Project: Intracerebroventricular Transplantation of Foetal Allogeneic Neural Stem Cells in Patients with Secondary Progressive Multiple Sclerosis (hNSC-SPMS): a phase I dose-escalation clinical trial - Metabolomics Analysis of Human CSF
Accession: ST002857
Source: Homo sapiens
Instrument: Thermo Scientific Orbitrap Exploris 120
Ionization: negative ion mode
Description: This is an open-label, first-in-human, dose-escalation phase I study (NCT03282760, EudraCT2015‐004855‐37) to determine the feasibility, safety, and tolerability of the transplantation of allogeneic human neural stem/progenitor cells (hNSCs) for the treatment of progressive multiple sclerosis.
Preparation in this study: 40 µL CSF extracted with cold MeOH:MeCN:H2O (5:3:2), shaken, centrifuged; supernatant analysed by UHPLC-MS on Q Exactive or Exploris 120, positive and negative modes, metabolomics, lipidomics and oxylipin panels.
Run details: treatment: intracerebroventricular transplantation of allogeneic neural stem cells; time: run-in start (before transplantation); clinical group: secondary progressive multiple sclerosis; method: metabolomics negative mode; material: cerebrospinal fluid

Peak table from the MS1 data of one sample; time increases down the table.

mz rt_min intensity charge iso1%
96.9697 0.20 1.1e5 - -
117.9287 0.29 1.2e5 - -
162.8935 0.31 1.1e5 - -
126.9051 0.34 1.3e5 - -
117.9287 0.37 1.1e5 - -
84.9907 0.37 1.1e5 - -
98.0248 0.43 1.5e5 - -
102.9569 0.44 9.0e4 - -
627.2074 0.55 6.8e4 2 68
325.0654 0.55 2.3e5 1 11
285.0729 0.56 9.2e5 - -
302.0518 0.56 1.4e5 - -
207.0510 0.56 8.9e4 - -
521.6431 0.56 7.0e4 2 54
403.0086 0.56 1.5e5 - -
234.9758 0.56 1.9e5 - -
432.1260 0.56 1.2e5 1 17
215.5594 0.56 1.1e5 2 24
257.9305 0.56 8.0e4 - -
289.0678 0.57 2.3e5 1 8
328.9426 0.57 2.3e5 - -
310.9534 0.57 2.1e5 1 11
551.0302 0.57 1.3e5 1 23
286.0762 0.57 1.2e5 - -
316.9224 0.57 1.1e5 - -
160.9391 0.57 1.1e5 - -
88.9543 0.57 1.0e5 - -
271.0572 0.57 9.8e4 - -
86.0248 0.57 9.5e4 - -
236.9713 0.57 8.2e4 - -
220.9601 0.57 7.5e4 - -
202.9496 0.57 1.4e6 1 8
184.9547 0.57 5.5e5 1 6
401.0508 0.57 4.2e5 1 17
247.9372 0.57 3.1e5 2 17
314.9269 0.57 2.9e5 - -
213.0017 0.57 2.1e5 - -
116.9492 0.57 1.6e5 - -
250.9325 0.57 1.5e5 - -
158.9598 0.57 1.1e5 - -
390.9130 0.57 9.0e4 - -
330.9381 0.57 8.7e4 - -
203.9473 0.57 8.4e4 - -
118.9421 0.57 7.4e4 - -
404.9288 0.57 6.6e4 - -
376.0953 0.57 6.3e4 - -
435.0450 0.58 7.2e5 1 15
294.9404 0.58 6.6e5 1 7
98.0248 0.58 2.0e5 - -
494.8863 0.58 1.6e5 - -
273.0103 0.58 1.6e5 - -
536.9339 0.58 1.4e5 - -
496.8816 0.58 1.3e5 - -
115.0765 0.58 1.1e5 - -
438.9665 0.58 5.3e5 1 13
290.9451 0.58 4.1e5 1 11
366.8887 0.58 1.8e5 - -
293.9428 0.58 1.5e5 1 30
254.9493 0.58 1.1e5 - -
168.9993 0.58 9.6e4 - -
185.9550 0.58 7.6e4 - -
312.9534 0.58 6.6e4 - -
346.9023 0.59 3.8e5 - -
310.9691 0.59 2.9e5 - -
196.8853 0.59 2.2e5 - -
293.9484 0.59 1.7e5 - -
326.9341 0.59 1.2e5 - -
294.9934 0.59 1.1e5 - -
406.9923 0.59 1.0e5 - -
206.9425 0.59 9.1e4 - -
240.9337 0.59 8.6e4 - -
279.9372 0.59 7.8e4 - -
368.8841 0.59 7.8e4 - -
178.9507 0.59 6.7e4 - -
348.8996 0.59 6.7e4 - -
189.4947 0.59 6.3e4 - -
344.9068 0.59 9.3e5 - -
288.9875 0.59 7.9e5 1 9
274.9722 0.59 3.2e5 - -
307.9585 0.59 2.8e5 - -
127.0013 0.59 2.8e5 - -
442.8743 0.59 1.9e5 - -
240.8958 0.59 1.2e5 - -
258.9946 0.59 1.1e5 - -
444.8698 0.59 1.0e5 - -
460.9484 0.59 1.0e5 - -
405.0286 0.59 9.4e4 - -
248.9435 0.59 8.3e4 - -
299.0935 0.59 6.6e4 - -
464.8563 0.59 6.6e4 - -
242.8913 0.59 6.5e4 - -
194.9275 0.60 1.2e6 - -
196.9232 0.60 1.3e5 - -
425.0031 0.60 1.0e5 - -
97.9595 0.60 9.6e4 - -
348.8145 0.60 9.4e4 - -
135.8948 0.60 3.2e5 - -
304.8981 0.60 1.4e5 - -
132.9002 0.60 1.4e5 - -
192.9583 0.60 1.2e5 - -
266.9404 0.60 1.1e5 - -
98.9644 0.60 8.7e4 - -
420.9937 0.60 8.2e4 - -
250.9755 0.60 7.3e4 - -
237.0074 0.61 7.6e5 - -
254.9816 0.61 5.8e5 - -
98.9559 0.61 5.2e5 - -
216.9094 0.61 3.5e5 - -
189.0041 0.61 2.2e5 - -
260.0776 0.61 2.1e5 - -
248.9785 0.61 1.9e5 - -
220.9158 0.61 1.6e5 - -
217.0161 0.61 1.6e5 - -
178.9430 0.61 1.2e5 - -
209.0127 0.61 9.7e4 - -
348.8772 0.61 8.7e4 - -
179.9025 0.61 7.6e4 - -
330.8419 0.61 7.2e4 - -
236.0235 0.61 6.7e4 - -
188.8565 0.61 4.9e5 - -
174.0409 0.61 1.8e5 - -
283.9140 0.61 1.7e5 - -
268.8512 0.61 1.4e5 - -
126.9050 0.61 9.0e4 - -
525.1756 0.61 9.0e4 - -
113.0131 0.61 8.6e4 - -
162.0490 0.61 6.7e4 - -
264.9434 0.61 3.3e5 - -
210.0286 0.61 2.4e5 - -
599.1943 0.61 2.1e5 - -
259.0225 0.61 1.9e5 - -
99.0088 0.61 1.8e5 - -
242.9913 0.61 1.4e5 - -
242.0670 0.61 1.1e5 - -
252.0183 0.61 1.0e5 - -
268.8980 0.61 8.5e4 - -
276.1091 0.61 6.8e4 - -
205.0353 0.62 5.7e5 1 13
286.9088 0.62 5.1e5 - -
154.9188 0.62 4.6e5 - -
209.0302 0.62 4.0e5 - -
133.0143 0.62 3.3e5 - -
208.9859 0.62 3.1e5 - -
120.0316 0.62 2.6e5 - -
248.0234 0.62 2.2e5 - -
130.9986 0.62 2.0e5 - -
204.0336 0.62 1.8e5 - -
230.0671 0.62 1.4e5 - -
142.9986 0.62 1.3e5 - -
354.8760 0.62 1.2e5 - -
233.0474 0.62 1.1e5 - -
182.8977 0.62 1.0e5 - -
137.8919 0.62 1.0e5 - -
155.8657 0.62 8.8e4 - -
250.9630 0.62 7.3e4 - -
136.8917 0.62 8.4e5 - -
85.0294 0.62 7.4e5 - -
267.0722 0.62 5.4e5 1 17
211.0015 0.62 4.3e5 - -
481.6595 0.62 3.7e5 2 52
195.8109 0.62 3.6e5 - -
193.0352 0.62 3.6e5 - -
206.8604 0.62 3.5e5 - -
88.9880 0.62 2.5e5 - -
208.8574 0.62 2.5e5 - -
128.0354 0.62 2.1e5 - -
132.0303 0.62 1.7e5 - -
156.9159 0.62 1.5e5 - -
302.0994 0.62 1.4e5 - -
146.0459 0.62 1.3e5 - -
303.9432 0.62 1.3e5 - -
423.0738 0.62 1.1e5 - -
118.9986 0.62 1.1e5 - -
543.1589 0.62 1.1e5 - -
125.9464 0.62 1.1e5 - -
189.0403 0.62 1.0e5 - -
292.7123 0.62 1.0e5 - -
188.0564 0.62 1.0e5 - -
207.0146 0.62 9.6e4 - -
229.0120 0.62 9.5e4 - -
147.0299 0.63 8.3e5 - -
197.8079 0.63 5.2e5 - -
333.0595 0.63 4.1e5 - -
160.8421 0.63 3.7e5 - -
202.0723 0.63 3.7e5 - -
558.1677 0.63 3.7e5 1 26
179.0561 0.63 3.1e5 - -
149.0456 0.63 2.9e5 - -
199.8050 0.63 2.5e5 - -
264.9056 0.63 2.4e5 - -
180.9004 0.63 2.3e5 - -
154.9986 0.63 1.9e5 - -
89.9697 0.63 1.9e5 - -
285.9113 0.63 1.9e5 - -
290.0882 0.63 1.7e5 - -
153.8686 0.63 1.5e5 - -
266.9016 0.63 1.5e5 - -
289.1154 0.63 1.3e5 - -
201.0709 0.63 1.3e5 - -
275.1250 0.63 1.2e5 - -
396.1148 0.63 1.2e5 - -
326.0650 0.63 1.2e5 - -
127.0037 0.63 1.2e5 - -
645.1302 0.63 1.1e5 - -
339.9198 0.63 1.1e5 - -
147.9589 0.63 1.1e5 - -
252.8809 0.63 9.6e4 - -
264.9521 0.63 8.2e4 - -
409.9862 0.63 7.1e4 - -
178.9051 0.63 5.4e5 - -
241.0119 0.63 3.1e5 - -
225.0616 0.63 1.9e5 - -
355.0883 0.63 1.7e5 - -
197.9732 0.63 1.6e5 - -
117.0194 0.63 1.5e5 - -
838.6725 0.63 1.5e5 - -
78.9591 0.63 1.4e5 - -
288.7784 0.63 1.3e5 - -
344.0754 0.63 1.1e5 - -
837.3397 0.63 1.1e5 - -
274.1045 0.64 1.2e6 1 11
171.0065 0.64 1.1e6 - -
105.0194 0.64 8.9e5 - -
75.0088 0.64 8.0e5 - -
80.9749 0.64 6.8e5 - -
70.9461 0.64 5.5e5 - -
142.9729 0.64 3.4e5 - -
82.9719 0.64 3.1e5 - -
193.9790 0.64 2.8e5 - -
259.0129 0.64 2.2e5 - -
836.0091 0.64 2.1e5 - -
137.0342 0.64 1.9e5 - -
231.0987 0.64 1.8e5 - -
174.0171 0.64 1.7e5 - -
785.0027 0.64 1.7e5 - -
199.0193 0.64 1.5e5 - -
693.3355 0.64 1.5e5 - -
123.9494 0.64 1.5e5 - -
180.9024 0.64 1.4e5 - -
228.9935 0.64 1.3e5 - -
72.9931 0.64 1.3e5 - -
307.1148 0.64 1.1e5 - -
125.0011 0.64 1.0e5 - -
803.3357 0.64 9.0e4 - -
169.8318 0.64 8.0e4 - -
167.8344 0.64 4.8e5 - -
170.8294 0.64 4.1e5 - -
838.0056 0.64 3.9e5 - -
296.0380 0.64 3.8e5 - -
140.9759 0.64 3.7e5 - -
571.1116 0.64 3.5e5 - -
195.9761 0.64 2.9e5 - -
87.9726 0.64 2.3e5 - -
837.0057 0.64 2.0e5 - -
170.8321 0.64 1.8e5 - -
337.0777 0.64 1.5e5 - -
353.0596 0.64 1.4e5 - -
165.8374 0.65 1.4e6 - -
163.8404 0.65 1.3e6 - -
159.8452 0.65 7.4e5 - -
248.9658 0.65 3.6e5 - -
72.9432 0.65 2.7e5 - -
573.1086 0.65 1.9e5 - -
105.0194 0.65 7.6e5 - -
161.8422 0.65 5.8e5 - -
182.9472 0.65 5.1e5 - -
138.9210 0.65 5.0e5 - -
497.0928 0.65 4.7e5 1 48
184.9442 0.65 4.2e5 - -
593.5646 0.66 1.4e6 - -
767.4405 0.66 1.3e6 - -
791.4646 0.66 1.3e6 - -
787.4703 0.66 1.2e6 - -
390.7093 0.66 1.1e6 - -
450.6651 0.66 7.0e5 - -
286.7720 0.66 1.3e6 - -
910.3404 0.66 1.3e6 - -
912.3369 0.66 1.2e6 - -
882.3599 0.66 1.0e6 - -
232.9834 0.66 7.1e5 - -
614.5558 0.66 5.4e5 - -
192.9885 0.66 4.5e5 - -
510.6204 0.66 3.9e5 - -
574.5682 0.67 1.1e6 - -
260.9791 0.67 9.9e5 - -
124.9915 0.67 6.2e5 - -
436.8521 0.67 5.8e5 - -
110.8990 0.67 5.2e5 - -
108.9020 0.67 5.0e5 - -
226.9964 0.67 4.7e5 - -
496.8078 0.67 4.2e5 - -
205.0175 0.67 6.8e5 - -
80.9169 0.67 6.0e5 - -
310.9892 0.68 1.4e6 - -
392.9923 0.68 1.2e6 - -
267.0723 0.68 1.0e6 - -
128.0353 0.68 9.3e5 - -
320.9349 0.68 9.3e5 - -
219.0455 0.68 6.2e5 - -
159.0299 0.68 4.0e5 - -
186.9570 0.68 3.4e5 - -
213.0493 0.68 1.5e6 - -
690.9939 0.68 1.4e6 - -
676.9785 0.68 1.3e6 - -
580.9597 0.68 1.3e6 - -
513.0556 0.68 1.2e6 - -
528.9848 0.68 1.0e6 - -
485.0241 0.68 9.8e5 - -
567.0271 0.68 9.4e5 - -
162.9957 0.68 9.1e5 - -
662.9628 0.68 8.1e5 - -
415.0211 0.68 8.1e5 - -
239.0149 0.68 8.0e5 - -
581.0434 0.68 7.9e5 - -
325.1253 0.68 7.8e5 - -
389.0054 0.68 7.4e5 - -
403.0834 0.68 7.0e5 - -
758.9811 0.68 6.9e5 - -
663.0464 0.68 6.3e5 - -
566.9442 0.68 5.8e5 - -
471.0084 0.68 5.7e5 - -
649.0301 0.68 5.6e5 - -
309.0681 0.68 5.5e5 - -
500.9535 0.68 5.5e5 - -
307.0024 0.68 5.4e5 - -
295.0523 0.68 5.2e5 - -
582.9567 0.68 4.8e5 - -
470.0327 0.69 1.5e6 - -
374.0138 0.69 1.4e6 - -
262.9761 0.69 1.4e6 - -
130.0622 0.69 1.3e6 - -
198.0495 0.69 1.1e6 - -
261.0591 0.69 1.1e6 - -
154.0622 0.69 8.2e5 - -
85.0295 0.69 7.6e5 - -
177.0405 0.69 7.2e5 - -
307.0648 0.69 6.7e5 - -
377.0554 0.69 5.8e5 - -
576.9730 0.69 5.7e5 - -
197.0666 0.69 5.6e5 - -
391.0712 0.69 5.3e5 - -
376.0715 0.69 4.8e5 - -
412.9667 0.69 4.7e5 - -
865.0293 0.69 4.3e5 - -
73.0295 0.69 4.2e5 - -
294.0684 0.69 4.0e5 - -
298.1143 0.69 3.8e5 - -
620.9781 0.69 3.7e5 - -
678.9753 0.69 3.7e5 - -
235.0201 0.69 3.7e5 - -
170.0435 0.69 3.6e5 - -
457.0182 0.69 3.4e5 - -
247.0435 0.69 3.4e5 - -
186.0384 0.69 3.3e5 - -
731.0335 0.69 3.2e5 - -
102.0561 0.69 3.2e5 - -
343.0623 0.69 2.9e5 - -
139.0014 0.69 2.8e5 - -
83.0139 0.69 2.6e5 - -
99.0452 0.69 1.9e5 - -
88.0404 0.69 1.3e6 - -
590.9886 0.69 1.2e6 - -
783.0261 0.69 1.2e6 - -
797.0415 0.69 6.2e5 - -
403.0000 0.69 6.2e5 - -
851.0131 0.69 5.6e5 - -
330.9637 0.69 5.4e5 - -
754.9944 0.69 5.2e5 - -
494.9697 0.69 5.1e5 - -
634.9939 0.69 4.8e5 - -
538.9753 0.69 4.7e5 - -
118.0510 0.69 4.6e5 - -
836.9976 0.69 4.1e5 - -
459.0584 0.69 3.9e5 - -
716.9965 0.69 3.4e5 - -
473.0741 0.69 3.3e5 - -
826.9691 0.69 3.0e5 - -
555.0772 0.69 2.7e5 - -
389.0676 0.69 2.7e5 - -
731.0123 0.69 2.5e5 - -
623.0648 0.69 2.5e5 - -
919.0006 0.69 1.7e5 - -
908.9719 0.69 1.7e5 - -
672.9916 0.70 1.0e6 1 22
769.0100 0.70 9.4e5 - -
658.9759 0.70 4.2e5 - -
740.9790 0.70 2.0e5 - -
183.0275 0.70 7.8e5 - -
165.0765 0.70 6.5e5 - -
245.0779 0.70 3.0e5 - -
294.0936 0.70 1.4e6 - -
348.0652 0.70 1.4e6 - -
430.0684 0.70 1.4e6 - -
173.0092 0.70 1.3e6 - -
197.0431 0.70 1.0e6 - -
458.0998 0.70 1.0e6 - -
512.0715 0.70 9.0e5 - -
99.0088 0.70 8.8e5 - -
129.0194 0.70 8.7e5 - -
594.0748 0.70 8.7e5 - -
